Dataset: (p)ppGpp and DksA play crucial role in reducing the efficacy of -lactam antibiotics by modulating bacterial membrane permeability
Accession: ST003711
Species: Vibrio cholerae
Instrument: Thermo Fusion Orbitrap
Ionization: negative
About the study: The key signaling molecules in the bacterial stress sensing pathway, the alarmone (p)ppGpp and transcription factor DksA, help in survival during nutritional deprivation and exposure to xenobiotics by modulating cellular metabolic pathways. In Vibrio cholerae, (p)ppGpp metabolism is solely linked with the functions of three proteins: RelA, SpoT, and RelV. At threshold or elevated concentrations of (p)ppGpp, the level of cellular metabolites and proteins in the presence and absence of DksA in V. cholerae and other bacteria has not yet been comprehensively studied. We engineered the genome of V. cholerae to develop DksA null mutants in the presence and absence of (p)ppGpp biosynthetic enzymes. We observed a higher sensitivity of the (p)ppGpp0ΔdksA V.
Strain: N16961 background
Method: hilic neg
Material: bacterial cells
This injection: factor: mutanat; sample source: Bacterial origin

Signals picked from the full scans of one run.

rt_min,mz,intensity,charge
3.25,88.040,3.4e4,-
3.25,74.025,2.9e4,-
3.25,141.924,2.3e4,-
3.25,229.156,2.3e4,-
3.25,292.036,2.2e4,-
3.25,318.029,1.5e4,-
3.25,562.484,8.4e3,-
3.25,233.994,8.0e3,-
3.25,502.657,6.5e3,-
3.25,491.607,6.1e3,-
3.25,602.472,5.6e3,-
3.28,336.159,5.0e4,-
3.28,158.127,8.0e3,-
3.28,187.134,5.9e3,-
3.28,158.046,5.5e3,-
3.31,231.135,3.5e4,-
3.31,213.088,7.3e3,-
3.31,239.202,4.9e3,-
3.34,199.170,4.2e4,-
3.34,330.069,3.4e4,-
3.34,376.983,1.4e4,-
3.34,452.913,1.1e4,-
3.34,378.980,1.1e4,-
3.34,450.916,1.0e4,-
3.34,357.719,9.8e3,-
3.34,697.483,7.7e3,-
3.34,302.172,6.6e3,-
3.34,139.015,6.2e3,-
3.34,186.077,5.7e3,-
3.34,547.620,5.7e3,-
3.34,168.914,4.9e3,-
3.36,152.996,3.8e4,-
3.36,99.926,1.4e4,-
3.36,397.080,1.2e4,-
3.36,490.869,9.2e3,-
3.36,348.054,9.0e3,-
3.36,189.861,7.4e3,-
3.36,623.550,7.2e3,-
3.39,374.245,5.2e4,1
3.39,434.266,4.9e4,1
3.39,410.222,3.5e4,-
3.39,259.816,2.2e4,-
3.39,182.930,2.1e4,-
3.39,420.251,1.8e4,-
3.39,166.837,1.2e4,-
3.39,268.071,1.2e4,-
3.39,489.661,1.0e4,-
3.39,184.927,8.8e3,-
3.39,637.527,8.3e3,-
3.39,399.077,7.4e3,-
3.39,223.029,7.2e3,-
3.39,169.834,7.1e3,-
3.39,112.988,7.0e3,-
3.39,136.040,6.9e3,-
3.39,108.021,6.8e3,-
3.39,621.553,6.7e3,-
3.39,225.026,6.5e3,-
3.39,563.594,6.2e3,-
3.39,565.591,5.6e3,-
3.39,693.488,5.6e3,-
3.39,993.213,4.5e3,-
3.42,282.252,1.5e4,-
3.42,343.004,1.3e4,-
3.42,221.842,6.8e3,-
3.42,545.623,4.5e3,-
3.45,241.217,3.0e4,-
3.45,713.457,9.6e3,-
3.45,209.949,8.0e3,-
3.45,711.459,7.0e3,-
3.45,695.485,6.5e3,-
3.45,200.174,6.4e3,-
3.45,243.124,6.3e3,-
3.45,493.605,5.4e3,-
3.45,160.935,5.2e3,-
3.48,256.077,4.2e4,-
3.48,281.099,3.6e4,-
3.48,341.006,3.3e4,-
3.48,365.051,1.2e4,-
3.48,357.215,1.1e4,-
3.48,127.076,1.0e4,-
3.48,185.155,9.6e3,-
3.48,248.174,8.0e3,-
3.51,137.918,1.7e4,-
3.51,444.247,1.4e4,-
3.51,414.939,1.2e4,-
3.51,232.083,1.0e4,-
3.51,416.936,1.0e4,-
3.51,351.035,9.4e3,-
3.51,488.871,8.1e3,-
3.51,232.029,8.0e3,-
3.51,639.524,7.3e3,-
3.51,93.034,6.0e3,-
3.51,256.822,4.9e3,-
3.51,619.555,4.6e3,-
3.51,278.822,4.6e3,-
3.51,491.607,4.3e3,-
3.54,176.056,3.1e4,-
3.54,171.066,2.3e4,-
3.54,118.969,7.9e3,-
3.54,247.040,5.2e3,-
3.57,200.056,3.3e4,-
3.57,103.004,1.2e4,-
3.57,221.971,5.0e3,-
3.60,197.009,7.2e3,-
3.60,325.032,5.9e3,-
3.60,331.150,5.7e3,-
3.63,284.268,5.5e4,-
3.63,152.996,2.4e4,-
3.63,124.001,5.7e3,-
3.63,564.801,4.6e3,-
3.66,615.638,8.6e3,-
3.66,163.061,5.5e3,-
3.66,362.900,5.1e3,-
3.69,362.084,2.5e4,-
3.69,229.156,9.9e3,-
3.69,521.702,7.9e3,-
3.69,485.744,7.6e3,-
3.69,360.903,7.2e3,-
3.69,200.023,7.2e3,-
3.72,151.039,2.1e4,-
3.72,231.135,1.3e4,-
3.72,208.048,1.3e4,-
3.72,631.612,1.1e4,-
3.72,617.635,9.4e3,-
3.72,309.934,5.5e3,-
3.72,111.009,5.4e3,-
3.75,129.092,3.0e4,-
3.75,707.542,1.2e4,-
3.75,303.933,1.1e4,-
3.75,760.932,8.8e3,-
3.75,783.472,6.6e3,-
3.75,692.755,6.4e3,-
3.75,218.030,6.3e3,-
3.75,232.045,5.8e3,-
3.75,782.661,5.0e3,-
3.78,560.863,1.8e4,-
3.78,162.940,1.4e4,-
3.78,166.051,1.3e4,-
3.78,705.545,1.2e4,-
3.78,301.902,1.1e4,-
3.78,483.746,9.9e3,-
3.78,691.568,9.6e3,-
3.78,373.837,8.1e3,-
3.78,263.946,7.1e3,-
3.78,523.700,6.5e3,-
3.78,141.056,5.5e3,-
3.78,341.745,5.5e3,-
3.78,197.155,5.1e3,-
3.81,297.907,4.9e4,-
3.81,259.952,4.7e4,-
3.81,243.978,3.5e4,-
3.81,317.910,3.4e4,-
3.81,281.934,1.6e4,-
3.81,208.001,1.4e4,-
3.81,709.539,1.1e4,-
3.81,693.565,9.4e3,-
3.81,634.796,8.9e3,-
3.81,562.861,8.8e3,-
3.81,407.817,7.8e3,-
3.81,781.474,7.8e3,-
3.81,225.054,7.3e3,-
3.81,694.752,6.2e3,-
3.81,542.892,5.9e3,-
3.81,695.562,5.7e3,-
3.81,544.889,5.7e3,-
3.81,166.037,5.5e3,-
3.81,784.659,4.5e3,-
3.84,319.907,4.4e4,-
3.84,181.048,3.1e4,-
3.84,337.879,2.9e4,-
3.84,321.904,1.6e4,-
3.84,336.159,1.6e4,-
3.84,180.016,1.4e4,-
3.84,283.931,1.1e4,-
3.84,173.045,8.7e3,-
3.84,710.726,8.5e3,-
3.84,232.083,7.8e3,-
3.84,107.036,5.2e3,-
3.84,345.739,5.2e3,-
3.84,218.986,4.9e3,-
3.87,223.975,4.9e4,-
3.87,299.905,4.1e4,-
3.87,261.949,2.9e4,-
3.87,234.004,2.3e4,-
3.87,297.244,1.7e4,-
3.87,301.936,1.3e4,-
3.87,213.038,1.1e4,-
3.87,154.037,1.1e4,-
3.87,558.866,1.0e4,-
3.87,689.571,8.9e3,-
3.87,507.581,8.9e3,-
3.87,229.049,8.7e3,-
3.87,708.729,8.4e3,-
3.87,711.536,8.3e3,-
3.87,371.840,7.1e3,-
3.87,339.876,6.8e3,-
3.87,317.965,5.3e3,-
3.87,712.723,4.9e3,-
3.87,153.030,4.4e3,-
3.90,245.975,2.3e4,-
3.90,225.972,1.5e4,-
3.90,307.936,1.4e4,-
3.90,213.186,1.1e4,-
3.90,409.814,1.0e4,-
3.90,635.606,1.0e4,-
3.90,559.677,9.8e3,-
3.90,557.679,9.5e3,-
3.90,561.674,6.8e3,-
3.90,541.705,6.8e3,-
3.90,411.811,5.6e3,-
3.90,767.497,5.3e3,-
3.93,248.019,1.5e4,-
3.93,633.609,1.3e4,-
3.93,259.040,1.1e4,-
3.93,361.713,1.1e4,-
3.93,266.090,7.4e3,-
3.93,138.042,6.5e3,-
3.93,445.773,6.4e3,-
3.93,619.632,6.3e3,-
3.93,449.767,5.9e3,-
3.93,103.040,5.8e3,-
3.93,211.851,5.2e3,-
3.96,182.032,1.3e4,-
3.96,346.928,7.6e3,-
3.96,447.770,6.8e3,-
3.96,193.072,6.2e3,-
3.99,157.123,5.1e4,-
3.99,444.247,9.7e3,-
3.99,236.079,7.5e3,-
3.99,416.847,5.9e3,-
3.99,123.902,5.7e3,-
3.99,154.869,4.9e3,-
4.02,185.022,8.7e3,-
4.02,139.975,7.2e3,-
4.02,224.166,6.9e3,-
4.02,92.025,5.5e3,-
4.02,112.023,4.6e3,-
4.04,211.001,5.4e4,-
4.04,247.170,4.0e4,-
4.04,146.966,2.8e4,-
4.04,359.716,1.6e4,-
4.04,509.579,8.7e3,-
4.04,406.950,8.3e3,-
4.04,278.822,7.6e3,-
4.04,500.659,7.5e3,-
4.04,189.861,7.4e3,-
4.04,491.607,6.3e3,-
4.04,261.029,5.9e3,-
4.04,711.459,5.6e3,-
4.04,163.076,5.3e3,-
4.04,136.863,4.6e3,-
4.07,152.035,3.3e4,-
4.07,191.108,1.6e4,-
4.07,135.045,1.5e4,-
4.07,246.073,1.3e4,-
4.07,433.649,7.9e3,-
4.07,209.949,6.2e3,-
4.07,352.755,6.2e3,-
4.07,213.880,5.6e3,-
4.07,636.417,5.1e3,-
4.07,215.010,4.9e3,-
4.10,242.985,2.5e4,-
4.10,276.825,9.1e3,-
4.10,104.954,8.0e3,-
4.10,511.576,6.8e3,-
4.10,502.657,6.3e3,-
4.10,70.946,6.2e3,-
4.10,639.524,6.1e3,-
4.10,160.911,6.0e3,-
4.10,184.927,5.8e3,-
4.10,72.943,5.4e3,-
4.10,312.734,5.2e3,-
4.10,218.986,4.7e3,-
4.13,93.046,4.1e4,-
4.13,102.957,1.9e4,-
4.13,153.018,1.3e4,-
4.13,283.786,1.2e4,-
4.13,300.869,8.2e3,-
4.13,173.012,8.1e3,-
4.13,327.095,8.0e3,-
4.13,292.838,7.1e3,-
4.13,223.029,7.1e3,-
4.13,192.051,6.9e3,-
4.13,225.026,6.6e3,-
4.13,388.664,6.2e3,-
4.13,563.594,6.0e3,-
4.13,197.155,5.7e3,-
4.13,187.010,4.8e3,-
4.13,234.999,4.6e3,-
4.13,488.552,4.5e3,-
4.16,135.921,5.2e4,-
4.16,233.155,4.1e4,-
4.16,120.928,2.3e4,-
4.16,205.160,1.9e4,-
4.16,166.835,1.0e4,-
4.16,219.845,8.3e3,-
4.16,108.021,7.3e3,-
4.16,697.483,7.3e3,-
4.16,116.080,7.3e3,-
4.16,493.605,7.1e3,-
4.16,435.646,6.7e3,-
4.16,374.802,6.2e3,-
4.16,452.609,6.0e3,-
4.16,286.854,5.4e3,-
4.16,224.056,5.3e3,-
4.19,171.139,2.7e4,-
4.19,149.045,2.3e4,-
4.19,151.061,1.4e4,-
4.19,144.045,1.0e4,-
4.19,128.999,9.4e3,-
4.19,244.982,9.3e3,-
4.19,187.038,9.2e3,-
4.19,122.033,8.6e3,-
4.19,137.998,8.6e3,-
4.19,269.055,8.5e3,-
4.19,343.742,8.4e3,-
4.19,342.726,8.1e3,-
4.19,250.973,7.8e3,-
4.19,127.026,7.5e3,-
4.19,136.997,7.5e3,-
4.19,153.030,7.0e3,-
4.19,72.009,6.9e3,-
4.19,202.960,6.6e3,-
4.19,522.547,6.0e3,-
4.19,364.773,5.5e3,-
4.19,504.654,4.9e3,-
4.19,156.043,4.7e3,-
4.19,219.175,4.6e3,-
4.19,547.620,4.6e3,-
4.22,158.989,5.7e4,-
4.22,199.072,1.9e4,-
4.22,278.055,1.2e4,-
4.22,487.664,8.7e3,-
4.22,713.457,8.2e3,-
4.22,306.058,7.8e3,-
4.22,253.827,7.5e3,-
4.22,130.996,7.4e3,-
4.22,637.527,6.7e3,-
4.22,78.919,5.9e3,-
4.22,621.553,5.6e3,-
4.25,242.078,1.4e4,-
4.25,266.796,1.2e4,-
4.25,285.783,1.1e4,-
4.25,695.485,8.1e3,-
4.25,314.731,8.0e3,-
4.25,448.614,7.5e3,-
4.25,689.496,7.0e3,-
4.25,780.288,7.0e3,-
4.25,158.912,6.0e3,-
4.25,408.947,5.8e3,-
4.25,581.514,4.5e3,-
4.25,239.202,4.4e3,-
4.28,229.083,3.5e4,-
4.28,359.125,3.0e4,-
4.28,380.889,7.7e3,-
4.28,155.071,6.7e3,-
4.28,280.812,6.1e3,-
4.28,212.075,5.7e3,-
4.28,236.106,4.8e3,-
4.28,350.797,4.8e3,-
4.31,227.961,1.5e4,-
4.31,275.901,1.4e4,-
4.31,219.979,1.0e4,-
4.31,351.831,9.9e3,-
4.31,277.898,9.1e3,-
4.31,95.025,7.0e3,-
4.31,80.917,5.9e3,-
4.31,167.071,4.7e3,-
4.34,185.994,3.6e4,-
4.34,203.965,1.9e4,-
4.34,213.013,1.4e4,-
4.34,187.991,1.2e4,-
4.34,228.987,1.0e4,-
4.34,211.997,9.7e3,-
4.34,349.833,9.6e3,-
4.34,288.877,9.5e3,-
4.34,391.021,8.6e3,-
4.34,711.460,7.1e3,-
4.34,130.039,6.0e3,-
4.34,498.662,4.3e3,-
4.37,126.017,8.6e3,-
4.37,382.886,7.4e3,-
4.37,567.537,6.4e3,-
4.37,157.051,6.0e3,-
4.37,699.480,5.6e3,-
4.37,976.129,5.6e3,-
4.37,760.320,5.1e3,-
4.40,279.233,1.4e4,-
4.40,467.244,1.3e4,-
4.40,221.046,1.3e4,-
4.40,268.793,1.2e4,-
4.40,598.477,9.4e3,-
4.40,117.042,9.2e3,-
4.40,106.041,9.0e3,-
4.40,248.033,8.1e3,-
4.40,282.809,6.8e3,-
4.40,782.285,5.7e3,-
4.43,636.417,6.4e3,-
4.43,372.988,5.7e3,-
4.43,596.480,5.1e3,-
